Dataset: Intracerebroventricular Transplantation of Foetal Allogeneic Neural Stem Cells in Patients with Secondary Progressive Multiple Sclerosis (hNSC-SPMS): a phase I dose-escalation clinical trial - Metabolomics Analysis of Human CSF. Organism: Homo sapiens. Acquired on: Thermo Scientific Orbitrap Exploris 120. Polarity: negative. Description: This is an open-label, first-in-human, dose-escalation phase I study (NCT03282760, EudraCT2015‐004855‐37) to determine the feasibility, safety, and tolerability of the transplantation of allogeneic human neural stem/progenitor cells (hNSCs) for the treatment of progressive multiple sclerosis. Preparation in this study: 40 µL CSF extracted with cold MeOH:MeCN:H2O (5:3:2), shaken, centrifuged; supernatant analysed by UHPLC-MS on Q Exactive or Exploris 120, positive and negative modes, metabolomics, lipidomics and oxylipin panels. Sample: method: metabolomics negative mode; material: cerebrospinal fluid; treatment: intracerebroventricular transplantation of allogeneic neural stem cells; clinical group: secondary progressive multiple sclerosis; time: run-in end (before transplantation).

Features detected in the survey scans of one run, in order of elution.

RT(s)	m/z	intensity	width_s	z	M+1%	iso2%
48	847.9198	2.0e5	5	-	-	-
48	859.9004	1.9e5	4	-	-	-
48	113.9935	1.8e5	2	-	-	-
48	729.8854	1.5e5	2	-	-	-
48	553.0374	1.4e5	3	-	-	-
48	709.8917	1.4e5	2	-	-	-
48	196.9834	1.2e5	4	-	-	-
48	590.9677	7.5e5	7	-	-	-
48	672.9706	4.0e5	7	-	-	-
48	696.9322	3.9e5	6	-	-	-
48	630.9596	3.9e5	7	-	-	-
48	227.1013	3.1e5	4	-	-	-
48	594.9614	3.0e5	6	-	-	-
48	788.9376	2.9e5	6	-	-	-
48	741.9280	2.4e5	2	-	-	-
48	712.9063	1.9e5	6	-	-	-
48	754.9152	1.9e5	2	-	-	-
48	932.8787	1.9e5	6	-	-	-
48	754.9731	1.8e5	2	-	-	-
48	147.9589	1.2e5	41	-	-	-
48	720.8931	2.4e5	6	-	-	-
48	494.9487	2.3e5	4	-	-	-
48	594.9025	1.0e5	1	-	-	-
48	101.0608	9.4e4	33	-	-	-
49	426.9613	7.0e5	7	-	-	-
49	548.9569	5.4e5	7	-	-	-
49	466.9539	4.3e5	7	-	-	-
49	614.9292	3.6e5	6	-	-	-
49	646.8774	3.3e5	7	-	-	-
49	638.8901	1.9e5	4	-	-	-
49	613.8911	1.0e5	1	-	-	-
49	434.9486	1.2e6	8	1	12	-
49	540.9130	5.8e5	7	-	-	-
49	156.9909	5.7e5	9	-	-	-
49	344.9582	5.6e5	8	-	-	-
49	580.9056	3.9e5	3	-	-	-
49	384.9508	3.7e5	3	-	-	-
49	502.9361	3.3e5	8	-	-	-
49	532.9256	3.0e5	5	-	-	-
49	686.8697	3.0e5	2	-	-	-
49	572.9181	2.8e5	2	-	-	-
49	450.9226	2.5e5	4	-	-	-
49	542.9285	2.4e5	7	-	-	-
49	487.9310	1.8e5	1	-	-	-
49	412.9457	1.6e5	3	-	-	-
49	346.9739	1.6e5	2	-	-	-
49	330.9427	1.3e5	2	-	-	-
49	744.8545	1.2e5	1	-	-	-
49	792.8339	1.1e5	1	-	-	-
49	504.9518	9.9e4	2	-	-	-
49	104.9539	8.5e4	2	-	-	-
49	300.9531	8.4e4	2	-	-	-
49	262.9551	6.6e5	3	-	-	-
49	215.0328	5.3e5	1	-	-	-
49	302.9477	3.5e5	3	-	-	-
49	173.0091	2.4e5	1	-	-	-
49	94.9806	2.2e5	27	-	-	-
49	490.9150	2.1e5	3	-	-	-
49	208.9860	2.0e5	1	-	-	-
49	217.0299	1.8e5	1	-	-	-
49	710.8309	1.6e5	2	-	-	-
49	129.0194	1.1e5	2	-	-	-
49	426.9355	1.1e5	3	-	-	-
49	534.9413	1.1e5	1	-	-	-
49	452.9384	1.0e5	2	-	-	-
49	142.9986	8.1e4	1	-	-	-
49	632.8616	7.0e4	2	-	-	-
50	474.9411	6.0e5	3	1	7	-
50	226.9964	3.5e5	3	-	-	-
50	173.1044	3.2e5	5	-	-	-
50	604.8666	2.6e5	3	-	-	-
50	670.8384	2.3e5	2	-	-	-
50	460.9254	2.3e5	2	-	-	-
50	556.8867	1.8e5	2	-	-	-
50	604.8092	1.6e5	2	-	-	-
50	596.8794	1.6e5	2	-	-	-
50	326.9663	1.2e5	2	-	-	-
50	228.9935	1.2e5	1	-	-	-
50	776.8023	1.2e5	2	-	-	-
50	686.8123	1.1e5	2	-	-	-
50	550.8582	1.0e5	2	-	-	-
50	436.9069	9.6e4	2	-	-	-
50	620.8403	9.3e4	2	-	-	-
50	306.9370	8.0e4	3	-	-	-
50	352.9454	1.3e6	3	1	7	-
50	310.9350	1.2e6	3	1	5	-
50	232.9655	1.1e6	9	-	-	-
50	392.9380	1.0e6	2	1	7	-
50	376.9067	8.0e5	2	-	-	-
50	458.9099	7.6e5	2	-	-	-
50	416.8993	5.3e5	2	-	-	-
50	244.9631	5.3e5	3	-	-	-
50	272.9581	5.1e5	3	-	-	-
50	190.9550	4.8e5	3	-	-	-
50	220.9446	4.5e5	4	-	-	-
50	482.8710	4.2e5	2	-	-	-
50	498.9023	3.9e5	2	-	-	-
50	564.8741	3.8e5	2	-	-	-
50	286.9164	3.5e5	3	-	-	-
50	588.8354	3.4e5	2	-	-	-
50	612.7964	3.4e5	2	-	-	-
50	338.9297	3.2e5	3	-	-	-
50	368.9194	3.1e5	2	-	-	-
50	522.8635	2.9e5	2	-	-	-
50	420.9330	2.8e5	7	-	-	-
50	326.9089	2.5e5	3	-	-	-
50	546.8249	2.4e5	2	-	-	-
50	474.8837	2.3e5	2	-	-	-
50	378.9223	2.1e5	2	-	-	-
50	444.8941	2.0e5	2	-	-	-
50	628.8279	1.9e5	2	-	-	-
50	256.9268	1.9e5	3	-	-	-
50	392.8806	1.8e5	3	-	-	-
50	694.7997	1.8e5	2	-	-	-
50	652.7889	1.7e5	2	-	-	-
50	514.8761	1.7e5	2	-	-	-
50	526.8974	1.7e5	2	-	-	-
50	580.8481	1.5e5	2	-	-	-
50	734.7922	1.5e5	1	-	-	-
50	450.8968	1.5e5	3	-	-	-
50	144.9754	1.4e5	3	-	-	-
50	538.8374	1.4e5	2	-	-	-
50	206.9498	1.4e5	4	-	-	-
50	484.8864	1.3e5	1	-	-	-
50	178.9340	1.3e5	4	-	-	-
50	498.8449	1.2e5	2	-	-	-
50	824.7255	1.2e5	1	-	-	-
50	718.7614	1.1e5	2	-	-	-
50	248.9395	1.1e5	3	-	-	-
50	750.7658	1.0e5	2	-	-	-
50	628.7705	1.0e5	2	-	-	-
50	145.0619	1.0e5	6	-	-	-
50	882.7664	9.7e4	2	-	-	-
50	566.8900	9.2e4	1	-	-	-
50	180.9521	9.0e4	4	-	-	-
50	840.7558	8.9e4	1	-	-	-
50	476.8993	8.8e4	1	-	-	-
50	734.7347	8.6e4	1	-	-	-
50	800.7634	8.6e4	2	-	-	-
50	370.9350	8.2e4	2	-	-	-
50	354.9038	7.9e4	2	-	-	-
50	668.7630	7.6e4	1	-	-	-
50	622.8333	6.9e4	1	-	-	-
50	322.9682	6.9e4	1	-	-	-
50	840.6991	6.4e4	2	-	-	-
50	726.8047	6.2e4	2	-	-	-
50	218.9499	6.2e4	3	-	-	-
50	270.9424	1.5e6	3	-	-	-
50	162.9601	1.1e6	4	-	-	-
50	228.9318	9.3e5	3	1	5	-
50	334.8962	3.5e5	3	-	-	-
50	400.8678	3.2e5	2	-	-	-
50	268.9244	3.0e5	3	-	-	-
50	294.9036	2.2e5	3	-	-	-
50	408.9119	2.1e5	2	-	-	-
50	244.9058	2.1e5	3	-	-	-
50	304.9399	2.1e5	3	-	-	-
50	440.8604	1.9e5	2	-	-	-
50	506.8322	1.9e5	2	-	-	-
50	296.9193	1.8e5	2	-	-	-
50	344.9323	1.8e5	4	-	-	-
50	432.8732	1.7e5	2	-	-	-
50	368.8935	1.5e5	3	-	-	-
50	410.9040	1.4e5	3	-	-	-
50	416.8420	1.2e5	1	-	-	-
50	312.9143	1.0e5	2	-	-	-
50	516.8683	9.6e4	2	-	-	-
50	758.7533	9.5e4	2	-	-	-
50	350.8700	9.0e4	2	-	-	-
50	362.8912	8.8e4	2	-	-	-
50	288.9320	7.5e4	2	-	-	-
50	562.7986	6.8e4	1	-	-	-
50	230.9475	6.5e4	2	-	-	-
50	131.0826	6.5e4	1	-	-	-
50	346.9294	6.2e4	3	-	-	-
50	100.9856	6.2e5	12	-	-	-
50	328.9011	1.7e5	3	-	-	-
50	220.9187	7.9e4	3	-	-	-
51	188.9393	3.8e5	4	-	-	-
51	262.9293	2.8e5	4	-	-	-
51	122.9676	2.5e5	4	-	-	-
51	246.8979	1.2e5	4	-	-	-
51	156.9650	1.0e5	6	-	-	-
51	166.9574	7.8e4	4	-	-	-
51	198.9626	7.4e4	4	-	-	-
51	224.9338	1.4e5	5	-	-	-
51	138.9989	1.1e5	4	-	-	-
51	182.9232	8.8e4	4	-	-	-
51	129.0194	6.2e4	5	-	-	-
51	208.9211	6.1e4	4	-	-	-
51	222.9368	3.9e5	5	-	-	-
51	140.9782	1.2e5	4	-	-	-
51	264.9263	8.8e4	4	-	-	-
51	184.9680	6.8e4	6	-	-	-
51	180.9262	2.6e5	4	-	-	-
51	94.9251	1.0e5	33	-	-	-
52	74.9619	2.0e5	9	-	-	-
52	76.9590	7.3e4	7	-	-	-
53	161.0456	2.2e5	17	-	-	-
53	151.0262	4.3e5	1	-	-	-
